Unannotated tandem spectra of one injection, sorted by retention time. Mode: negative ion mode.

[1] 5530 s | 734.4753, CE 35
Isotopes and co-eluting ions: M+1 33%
275.1804	100
277.2468	15
361.3439	4
401.3373	8
437.3238	13
454.3723	5
472.4171	14
476.2854	15
478.2957	19
479.4423	6
480.0869	10
481.1159	13
499.0380	7
502.6966	5
523.4578	4
534.4981	9
536.4916	3
589.5403	5
649.7252	9
674.7194	5
688.4460	4
690.6434	9
697.6050	10
699.3301	26
707.6843	4
711.6335	17
715.8178	5
716.8090	9

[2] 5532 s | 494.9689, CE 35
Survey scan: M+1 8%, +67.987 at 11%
431.0389	100

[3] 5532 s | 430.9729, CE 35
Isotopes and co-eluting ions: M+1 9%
128.9860	1
169.0580	58
218.9650	4
231.0413	12
269.0851	8
279.3410	2
281.0669	100
282.0936	2
304.9616	2
310.3222	1
339.4019	4
341.3016	2
342.3594	3
345.2003	2
346.4091	1
361.9681	2
370.1219	4
383.0327	1
387.1178	6
387.7375	2
391.0965	2
394.7613	2
399.2582	13
403.3182	2
411.0798	4
412.3340	3
413.3206	15
415.0481	2

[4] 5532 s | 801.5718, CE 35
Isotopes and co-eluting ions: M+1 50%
281.3519	100
306.9925	5
381.4184	6
384.8535	3
432.4111	8
456.4206	4
469.4366	4
491.1837	13
503.3635	4
505.7372	5
508.3981	3
520.2352	3
588.3207	3
607.5409	3
647.5579	10
671.3077	5
673.2184	4
715.6537	5
719.6066	3
739.5327	3
740.3008	3
755.0966	43
755.7535	4
757.3505	21
779.7403	10
783.3599	18
784.1064	6
784.9863	6

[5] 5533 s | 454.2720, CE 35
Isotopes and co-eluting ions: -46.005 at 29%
359.8822	1
408.2820	100
410.2641	2
436.0589	2

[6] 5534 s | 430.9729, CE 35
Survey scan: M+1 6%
168.9657	84
170.0430	4
208.8427	3
219.0407	8
230.9465	10
257.0976	4
269.1602	10
279.0479	2
281.0629	100
312.3318	3
327.3811	2
339.3712	5
340.3297	2
341.2087	3
342.8645	2
351.0162	2
357.3032	2
369.3662	2
384.6700	2
386.6725	2
387.3314	3
395.1593	2
399.2744	23
410.3098	2
411.0833	4
412.3301	7
413.2298	14
415.3869	2

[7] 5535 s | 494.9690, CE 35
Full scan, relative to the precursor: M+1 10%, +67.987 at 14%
431.0380	100

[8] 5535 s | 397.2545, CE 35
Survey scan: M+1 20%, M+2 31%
166.9481	8
189.1450	3
193.1432	7
194.9481	13
218.8945	6
241.2343	6
273.0512	7
279.1393	8
292.1988	8
298.3386	6
313.1247	40
323.0764	3
325.2778	30
329.4046	18
333.2665	13
343.4009	100
350.9533	12
352.9883	22
358.8695	5
361.9434	13
367.0931	13
367.7090	5
369.0690	6
375.2417	4
376.8871	5
379.0578	94
380.0537	20
381.3070	17

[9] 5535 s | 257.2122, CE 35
93.1159	5
129.9742	1
157.9773	6
177.1263	3
181.1884	7
182.1250	8
183.1732	2
195.2155	30
197.1227	14
203.0488	6
211.1429	46
213.1006	32
237.1715	4
239.1294	100
240.0045	3
241.2911	2
242.0887	3

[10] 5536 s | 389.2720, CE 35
275.1751	1
343.2669	4
345.3864	2
353.4170	2
371.2927	100
372.2902	11
373.3671	13

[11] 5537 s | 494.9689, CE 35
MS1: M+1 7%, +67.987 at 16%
431.0538	100

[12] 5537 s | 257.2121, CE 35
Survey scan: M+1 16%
145.1399	3
172.0153	3
181.2026	1
194.9897	7
212.1667	4
213.1804	39
215.1328	7
229.1124	16
236.9936	6
239.1335	100
241.1520	18

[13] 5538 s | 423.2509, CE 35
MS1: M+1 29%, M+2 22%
219.2100	1
255.2519	100
339.0158	3
376.8423	1
379.2327	2
404.9865	5

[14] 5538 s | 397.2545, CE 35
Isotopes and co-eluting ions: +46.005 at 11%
131.0200	4
141.0524	9
157.0272	4
183.8910	4
194.8506	18
215.2663	7
219.0213	9
251.0048	6
260.8334	5
264.0627	9
269.2230	5
279.3412	7
306.7781	5
313.2151	21
314.3393	13
329.3946	8
337.3848	17
339.3689	10
341.1354	10
343.4045	100
350.7987	5
353.2733	54
361.3448	17
375.2283	12
377.4671	5
379.2929	78
379.9341	31
389.4146	5

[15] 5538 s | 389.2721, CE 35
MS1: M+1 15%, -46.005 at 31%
343.0153	3
371.3092	100
372.3488	16
373.3861	9

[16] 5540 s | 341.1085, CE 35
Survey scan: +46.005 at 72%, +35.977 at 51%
101.0769	7
112.9641	18
118.8408	9
125.0830	3
130.8346	6
140.9744	4
143.0254	15
148.8124	3
160.9411	11
179.0152	69
182.9956	9
185.0627	3
198.8606	5
203.0505	3
207.9369	6
255.1731	3
257.1367	15
267.2765	4
273.2148	4
285.1525	10
295.1050	5
296.6794	8
299.1805	5
305.1721	3
322.2548	30
323.2175	100
324.3568	4
325.2619	22

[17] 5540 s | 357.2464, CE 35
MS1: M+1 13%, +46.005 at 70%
130.8904	1
166.9899	2
170.9294	1
173.1137	2
185.0207	2
187.0153	2
199.2249	2
201.1637	1
215.0681	5
217.0894	2
229.0743	4
231.1605	2
241.2346	1
243.2795	5
257.2118	5
259.1412	4
269.3272	3
271.2370	7
283.2816	1
285.2701	7
287.2429	3
299.2845	5
313.1982	13
315.2585	4
323.2508	6
339.2748	100
340.2597	2
341.3455	15

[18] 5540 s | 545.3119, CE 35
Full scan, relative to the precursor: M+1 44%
174.9615	10
385.3825	26
403.4204	2
446.0777	1
453.4247	60
469.5079	1
471.4471	100
473.2983	2
477.1638	1
481.1924	14
498.3768	2
499.4025	2
500.3774	3
501.1805	1
507.3903	2
509.5048	1
523.6693	4
527.2957	2
529.3943	2

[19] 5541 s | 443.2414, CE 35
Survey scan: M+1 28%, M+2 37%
131.0729	10
157.0654	9
181.0086	15
187.1150	6
193.8244	9
259.1366	15
262.2610	11
269.2005	11
271.0614	6
273.1705	16
277.2997	17
293.1046	14
295.2759	19
335.3883	6
337.2164	30
341.6668	10
353.1760	76
353.8810	11
359.2881	25
371.1956	15
376.1457	5
397.2797	65
399.2129	41
407.1167	28
408.0173	12
413.4196	13
425.0727	100
425.9197	33

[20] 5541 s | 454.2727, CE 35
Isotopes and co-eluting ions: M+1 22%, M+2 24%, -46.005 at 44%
175.0318	1
393.1098	1
400.1783	1
407.2765	8
408.3301	100
409.2652	1
435.8469	6

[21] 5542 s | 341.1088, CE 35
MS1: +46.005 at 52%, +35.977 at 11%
101.0644	7
112.9109	11
118.9815	5
131.0276	10
142.9487	11
148.9435	3
160.9893	6
162.0610	5
179.0292	100
183.8080	9
199.1234	6
209.1118	10
211.1476	9
255.1400	4
257.0526	4
269.2260	6
273.1895	7
277.1746	4
279.1085	8
285.0963	11
287.1868	6
295.2488	10
296.2854	14
297.2361	27
299.1822	7
305.1697	7
311.6707	9
323.3707	88

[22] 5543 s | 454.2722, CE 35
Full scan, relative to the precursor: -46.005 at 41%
174.9585	1
407.8891	20
408.4948	100
418.3929	1
435.7409	3
436.5113	4

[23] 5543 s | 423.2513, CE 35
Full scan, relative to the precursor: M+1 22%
185.0263	2
219.1273	3
255.2830	100
338.1343	1
341.1309	3
379.2318	1
380.7469	1
405.2802	7

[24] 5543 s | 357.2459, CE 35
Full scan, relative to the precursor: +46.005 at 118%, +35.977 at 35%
171.1178	4
185.1441	4
187.0267	3
199.1575	2
201.1718	3
207.0870	1
212.0022	1
215.1478	4
241.1767	3
243.1870	5
245.2966	5
257.2738	4
259.2096	3
271.2331	5
273.2007	4
285.2828	5
296.9628	3
299.3591	6
310.3442	1
311.2916	4
313.2124	10
323.2363	7
339.3622	100
340.2136	4
341.2534	15

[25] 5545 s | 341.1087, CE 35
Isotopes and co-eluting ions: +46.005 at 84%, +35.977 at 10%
100.9735	6
113.0060	18
118.8915	13
142.9575	15
161.0485	12
169.9934	2
173.1343	2
178.8955	100
199.0915	4
209.0650	8
213.1488	3
244.8828	2
246.2314	3
255.2258	6
257.2154	12
279.1254	22
281.1870	7
285.2039	6
287.1406	2
295.0476	19
297.1090	42
298.0038	2
311.3861	5
313.3129	6
323.3642	82
324.3323	11
325.2797	25
335.9581	3

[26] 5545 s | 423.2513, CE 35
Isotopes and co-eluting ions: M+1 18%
185.1357	2
219.1938	1
255.2892	100
290.8110	1
377.0588	1
379.0965	1
405.1682	6

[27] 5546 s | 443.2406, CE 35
173.0451	4
179.1913	4
216.8552	6
229.1009	6
237.2567	3
266.0390	3
277.2560	8
291.0609	7
295.2710	5
307.2494	5
316.1154	7
323.2473	3
332.3184	4
335.1891	5
345.3212	3
353.3141	10
359.1801	4
371.0559	4
375.1148	3
381.0702	10
387.4413	100
388.2909	3
397.2361	34
399.1836	25
400.3430	4
407.4665	3
413.4666	4
425.1992	78

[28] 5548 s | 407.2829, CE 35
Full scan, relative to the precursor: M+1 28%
329.3401	2
343.2897	9
361.0827	2
389.3214	100

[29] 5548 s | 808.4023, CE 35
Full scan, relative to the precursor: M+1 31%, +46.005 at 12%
462.2001	10
478.3173	49
488.7576	29
505.3921	12
555.0873	30
556.3329	16
569.4240	28
648.3478	29
653.4468	26
654.2597	22
661.7202	11
666.3545	27
674.5452	14
692.4969	25
718.1688	18
720.2541	10
728.6406	100
746.7818	13
754.6733	16
757.5778	11
761.5464	32
762.5059	31
763.5761	37
764.5699	86
772.4487	21
775.4317	23
789.6833	50
790.5149	59

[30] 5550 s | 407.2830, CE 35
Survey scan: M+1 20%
343.3996	9
361.0594	2
389.3786	100

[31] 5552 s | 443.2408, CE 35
193.1627	22
234.9760	13
243.1054	12
259.2337	16
271.2765	28
277.3177	18
279.3016	21
298.2317	18
301.2036	35
302.0905	19
319.2619	12
335.3026	26
339.3826	17
342.9743	23
348.9416	12
353.2938	37
359.0402	16
370.3133	14
387.4723	100
389.0254	27
389.6624	70
397.0208	26
399.4731	95
400.7956	13
415.9711	13
425.2271	92
426.3894	21
437.2640	12

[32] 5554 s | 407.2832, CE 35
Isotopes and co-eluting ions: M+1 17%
343.3726	7
389.3577	100

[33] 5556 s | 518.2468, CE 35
165.0887	4
205.0473	3
221.2652	3
237.3005	4
265.1452	11
282.0246	3
293.3393	4
297.0988	5
300.2744	3
314.8686	2
321.0524	6
430.3032	2
434.1439	3
456.7580	1
457.4763	3
464.1305	10
464.7496	20
471.9429	4
473.4092	10
475.4788	50
480.3311	2
482.5047	10
495.8691	2
499.7589	7
501.4691	100
502.3758	5
503.5141	45
513.0915	2

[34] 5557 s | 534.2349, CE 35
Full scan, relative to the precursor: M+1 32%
243.8957	19
258.0238	6
285.0987	6
287.0557	12
303.1080	8
304.9705	7
327.0518	10
331.4043	8
397.8745	11
414.1040	6
417.2988	7
439.4886	8
450.6506	21
467.2972	31
468.9598	16
469.9957	13
473.4948	11
480.7084	6
488.1640	13
490.7437	17
493.2748	8
496.2917	76
497.2853	9
498.2574	100
506.2710	6
515.2607	57
516.3970	40
517.7141	34

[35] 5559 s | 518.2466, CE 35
187.0858	4
262.9260	2
266.2191	6
279.9838	8
293.1073	10
296.0443	8
305.1614	2
359.0256	3
429.6588	11
443.6988	1
446.0408	2
448.1684	13
449.9457	2
457.2721	9
469.5119	5
472.1786	3
474.4873	4
475.4313	41
477.2997	3
482.2487	11
491.6008	9
501.3192	100
502.2169	15
503.4702	42
508.8354	3

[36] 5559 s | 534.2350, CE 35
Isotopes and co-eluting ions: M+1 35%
228.9854	20
242.9704	33
273.1381	49
299.0953	41
356.3947	30
357.1229	51
358.6859	39
375.1991	27
378.1568	33
385.0099	50
447.2972	64
450.7747	22
460.1579	40
474.1931	42
479.8322	24
488.3773	38
490.5939	38
491.2855	26
496.4532	30
498.2634	100
499.2200	43
506.5017	48
507.4338	38
515.2255	71
516.0223	26
516.6235	55
517.6617	96
527.1071	45

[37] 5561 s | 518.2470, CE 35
187.0990	3
187.8419	5
223.1645	8
233.0804	5
263.1659	9
265.0924	33
316.2459	6
360.9731	4
366.1163	17
389.3812	10
397.4561	3
405.1496	7
434.8580	8
444.0961	11
464.6870	9
465.4476	3
473.7410	25
474.4995	10
475.3806	64
482.4427	44
499.5158	7
500.7786	69
501.5410	100
503.2510	71
503.8575	8

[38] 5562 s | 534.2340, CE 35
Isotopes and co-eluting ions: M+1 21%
174.0048	24
243.9110	26
271.8113	23
279.2084	34
284.7228	18
287.0004	17
295.0658	30
315.1400	38
335.0750	25
355.1216	33
367.9324	20
379.4366	18
384.7788	30
399.2988	36
451.3408	45
455.1997	37
476.2329	18
480.4778	31
493.2347	45
495.2710	16
496.3435	60
497.7768	100
498.4582	85
501.7037	21
506.4420	21
515.3250	49
516.6633	41
517.4377	52

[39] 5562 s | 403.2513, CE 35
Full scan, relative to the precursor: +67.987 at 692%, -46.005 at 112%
160.8791	2
223.0587	2
234.8139	2
244.9960	5
305.1172	6
307.1434	4
316.1374	3
331.1926	3
335.3695	2
339.4095	37
340.2012	4
341.2092	3
357.1847	26
359.2723	44
360.1954	7
361.3549	2
366.9006	2
369.3896	2
383.2106	5
385.1707	100
386.0801	9
387.3123	57
388.1043	16
394.8293	4

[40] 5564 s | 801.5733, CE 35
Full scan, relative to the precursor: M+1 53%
255.2817	41
309.1958	4
323.3562	3
352.3372	5
381.3409	6
418.2970	3
457.1299	3
471.2027	22
489.7744	6
491.0437	15
517.3091	13
527.0349	3
561.2941	8
582.2924	5
582.9722	3
624.3417	12
663.2709	8
703.3293	5
705.5397	10
712.3889	14
733.2758	7
735.0234	19
745.6457	6
755.1974	100
757.4199	20
765.8419	3
783.2044	7
783.9049	9

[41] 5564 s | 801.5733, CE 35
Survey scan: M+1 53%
281.3090	74
282.3159	46
308.1042	7
394.9156	11
404.2852	5
458.2148	9
470.8649	8
491.8582	26
492.5514	29
493.2491	8
505.4354	5
517.3318	19
521.4084	9
534.5403	7
566.2913	9
572.4346	11
604.4903	5
660.9688	6
680.4084	13
730.2061	12
737.0045	5
742.0522	8
748.5470	6
755.9539	100
756.7051	36
766.4294	11
784.5247	24
788.0826	24

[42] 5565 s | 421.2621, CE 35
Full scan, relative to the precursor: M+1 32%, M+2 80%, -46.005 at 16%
129.1038	3
169.0151	15
171.0517	4
200.8137	8
209.0928	2
217.2350	9
241.9677	15
307.2342	6
321.7195	3
325.0699	6
328.3706	5
339.1802	36
347.8882	2
349.3007	16
350.8932	3
353.0099	20
353.9398	18
375.1089	100
375.7705	18
377.2395	32
383.1527	32
385.0543	4
393.0727	16
401.4363	4
403.3419	89
407.2910	12

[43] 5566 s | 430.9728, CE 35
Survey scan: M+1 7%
167.0419	3
168.9981	100
170.0134	4
201.1609	4
215.9753	4
219.0623	11
231.1445	13
249.2659	8
257.3123	9
268.1136	6
269.2000	8
281.0372	82
321.2642	10
326.7474	4
330.9763	5
339.3881	17
341.8646	23
353.4173	4
369.0614	7
378.4007	4
386.3073	6
387.2778	9
391.1580	4
395.1521	5
399.4149	13
403.3755	5
411.2034	7
413.1658	43

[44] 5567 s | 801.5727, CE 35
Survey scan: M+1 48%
255.1425	18
281.3117	18
457.7169	10
458.5355	6
470.2479	6
492.3663	3
516.8727	5
520.3342	9
632.4996	2
640.2833	3
646.2175	5
661.8428	12
700.2610	4
718.3879	2
731.6967	10
738.6205	3
740.4952	4
741.6353	6
748.7109	4
749.3713	7
756.3657	100
758.5124	24
759.2139	9
764.6750	10
766.5174	9
774.2071	8
782.2205	9
784.4612	15

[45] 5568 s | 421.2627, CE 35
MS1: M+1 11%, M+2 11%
136.9477	5
168.1334	5
177.1201	3
181.2097	16
224.2434	5
293.0068	8
304.3121	6
325.2120	11
333.1968	13
337.1297	3
341.1963	13
344.2225	5
357.0994	21
359.2348	9
364.3368	29
374.9695	52
376.0980	24
377.3395	26
377.9599	12
381.0509	19
385.2348	6
389.2509	7
391.2513	7
392.7627	8
401.4073	7
403.1626	100
403.9405	12
406.4789	3

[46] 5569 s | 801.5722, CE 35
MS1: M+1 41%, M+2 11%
255.2682	30
343.2167	6
449.3887	7
470.6821	7
490.7998	6
517.4529	9
519.5579	6
531.3332	3
533.4635	12
577.4788	7
585.1675	4
643.0264	5
687.4600	4
693.4131	5
695.2213	9
704.8433	9
714.8440	8
717.4771	5
734.6939	4
739.6329	8
755.2259	100
756.9664	4
757.7468	9
765.3858	19
781.8389	7
783.5568	37
784.9819	7
794.8515	14

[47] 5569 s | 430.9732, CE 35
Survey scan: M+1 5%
144.8959	5
169.0637	100
189.1376	6
257.1627	25
267.7097	13
269.2620	17
281.0154	99
284.3043	6
305.0703	10
317.0850	6
323.3293	8
327.2918	6
350.3568	6
371.2198	18
384.1101	18
385.1630	9
387.0302	33
395.0702	7
399.4544	41
402.2950	5
403.4825	13
408.2863	13
411.4920	17
412.3048	8
413.2804	31
414.2307	16
415.3378	9
416.2091	6

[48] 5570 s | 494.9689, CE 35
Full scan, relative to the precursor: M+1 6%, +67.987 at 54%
255.2096	1
431.1374	100
448.7361	1
476.7836	2

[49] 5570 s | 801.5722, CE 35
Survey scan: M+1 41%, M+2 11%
255.2816	22
256.1854	7
395.0564	6
417.9547	5
456.2242	5
471.5274	5
472.4426	11
516.9697	20
518.5690	4
520.2779	7
522.3868	8
561.1971	7
570.4020	5
643.9872	4
647.2785	15
650.1111	5
714.6480	23
734.7027	10
739.1556	3
740.7795	11
746.6704	4
756.3199	100
758.2129	3
775.3647	6
776.6225	3
779.0036	18
784.2532	9
794.0733	11

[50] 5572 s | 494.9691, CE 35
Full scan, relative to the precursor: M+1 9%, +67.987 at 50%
431.1045	100
450.3965	1
451.7624	1
454.9979	1
456.3745	2
458.4220	2
476.2796	2
477.3552	3

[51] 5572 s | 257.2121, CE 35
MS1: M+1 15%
88.9002	10
96.9273	5
112.9596	14
130.8509	5
135.0789	5
145.0370	3
172.9742	6
183.1192	6
193.2181	3
195.1880	10
200.9834	6
211.1539	59
212.0201	2
213.1961	53
214.1575	5
221.2006	7
239.1890	100
241.1794	17
242.1221	14

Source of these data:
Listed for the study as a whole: Petroselinum crispum, blank sample
Instrument: LTQ-FT (Thermo Fisher Scientific)
Sample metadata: treatment: cultivation shelf grown, 34S labeled; cultivar: Paramount; organism: Petroselinum crispum; tissue: root
Project: LC-MS analysis of parsley
